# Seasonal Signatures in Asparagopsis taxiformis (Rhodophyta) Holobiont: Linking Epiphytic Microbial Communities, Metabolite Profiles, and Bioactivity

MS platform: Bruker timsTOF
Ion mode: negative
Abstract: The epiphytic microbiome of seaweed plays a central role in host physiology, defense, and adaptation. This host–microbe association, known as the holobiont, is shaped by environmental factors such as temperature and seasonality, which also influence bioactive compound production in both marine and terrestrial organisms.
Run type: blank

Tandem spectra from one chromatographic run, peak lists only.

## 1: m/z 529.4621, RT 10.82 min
# VERY STRONG (over 60%)
529.462
# MEDIUM (5 to 25%)
527.443

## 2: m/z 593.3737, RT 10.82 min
# VERY STRONG (over 60%)
116.929 533.353
# STRONG (25 to 60%)
161.101 534.354
# MEDIUM (5 to 25%)
531.369 535.348

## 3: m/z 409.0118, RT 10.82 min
# VERY STRONG (over 60%)
389.253 390.253

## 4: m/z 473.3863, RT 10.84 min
# VERY STRONG (over 60%)
473.386
# MEDIUM (5 to 25%)
219.089 387.276 457.355
# WEAK (up to 5%)
458.356

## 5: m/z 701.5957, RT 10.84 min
# VERY STRONG (over 60%)
641.574
# STRONG (25 to 60%)
642.574
# MEDIUM (5 to 25%)
312.289 643.573

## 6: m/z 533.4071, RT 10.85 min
# VERY STRONG (over 60%)
473.385
# STRONG (25 to 60%)
474.389
# MEDIUM (5 to 25%)
475.386

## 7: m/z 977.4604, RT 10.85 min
# VERY STRONG (over 60%)
126.905

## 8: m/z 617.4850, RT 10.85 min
# VERY STRONG (over 60%)
363.186 531.372 601.450
# STRONG (25 to 60%)
364.184 532.375 602.453 617.484
# MEDIUM (5 to 25%)
533.367 603.454

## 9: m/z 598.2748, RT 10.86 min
# VERY STRONG (over 60%)
533.352
# STRONG (25 to 60%)
534.356
# MEDIUM (5 to 25%)
126.904 535.353 536.360

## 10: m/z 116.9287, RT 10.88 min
# VERY STRONG (over 60%)
116.929
# STRONG (25 to 60%)
100.926

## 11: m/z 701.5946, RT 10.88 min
# VERY STRONG (over 60%)
641.573
# STRONG (25 to 60%)
642.575
# MEDIUM (5 to 25%)
312.291 643.574

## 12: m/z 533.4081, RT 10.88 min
# VERY STRONG (over 60%)
473.385
# STRONG (25 to 60%)
474.388
# MEDIUM (5 to 25%)
475.388

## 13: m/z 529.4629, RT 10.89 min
# VERY STRONG (over 60%)
529.459
# MEDIUM (5 to 25%)
527.447

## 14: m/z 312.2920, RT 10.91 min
# VERY STRONG (over 60%)
312.289
# STRONG (25 to 60%)
264.270 266.285 267.290

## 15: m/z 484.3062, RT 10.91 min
# VERY STRONG (over 60%)
312.294

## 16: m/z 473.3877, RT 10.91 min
# VERY STRONG (over 60%)
473.386
# MEDIUM (5 to 25%)
219.089 387.277
# WEAK (up to 5%)
220.088 458.352 459.350

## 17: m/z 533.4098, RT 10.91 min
# VERY STRONG (over 60%)
473.386
# STRONG (25 to 60%)
474.389
# MEDIUM (5 to 25%)
475.386

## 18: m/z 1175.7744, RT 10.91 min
# VERY STRONG (over 60%)
1175.776
# STRONG (25 to 60%)
1173.760

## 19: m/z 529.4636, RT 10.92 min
# VERY STRONG (over 60%)
529.462
# MEDIUM (5 to 25%)
527.461

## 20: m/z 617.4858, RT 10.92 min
# VERY STRONG (over 60%)
363.186 531.372 601.451
# STRONG (25 to 60%)
532.376 602.457 617.483
# MEDIUM (5 to 25%)
364.188 365.182 533.377 603.453

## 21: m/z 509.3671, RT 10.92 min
# VERY STRONG (over 60%)
363.187 433.261
# STRONG (25 to 60%)
364.183

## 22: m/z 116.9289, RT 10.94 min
# VERY STRONG (over 60%)
116.929
# STRONG (25 to 60%)
100.926

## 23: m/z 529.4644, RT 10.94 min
# VERY STRONG (over 60%)
529.463
# MEDIUM (5 to 25%)
527.445

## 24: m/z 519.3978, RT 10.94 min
# VERY STRONG (over 60%)
473.385
# STRONG (25 to 60%)
474.386
# MEDIUM (5 to 25%)
116.928 219.090 475.374

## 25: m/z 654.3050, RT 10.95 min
# VERY STRONG (over 60%)
312.292
# STRONG (25 to 60%)
484.303
# MEDIUM (5 to 25%)
116.928 145.028 162.983 189.018 313.295 485.308
# WEAK (up to 5%)
112.986 168.991

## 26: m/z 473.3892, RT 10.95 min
# VERY STRONG (over 60%)
473.384
# MEDIUM (5 to 25%)
219.087 457.355
# WEAK (up to 5%)
388.275

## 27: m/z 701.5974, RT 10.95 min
# VERY STRONG (over 60%)
641.574
# STRONG (25 to 60%)
642.576
# MEDIUM (5 to 25%)
643.577
# WEAK (up to 5%)
312.291

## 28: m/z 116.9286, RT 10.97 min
# VERY STRONG (over 60%)
116.929
# STRONG (25 to 60%)
100.926

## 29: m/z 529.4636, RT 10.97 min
# VERY STRONG (over 60%)
529.463
# WEAK (up to 5%)
365.162

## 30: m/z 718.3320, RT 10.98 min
# VERY STRONG (over 60%)
312.291
# MEDIUM (5 to 25%)
313.295
# WEAK (up to 5%)
314.299
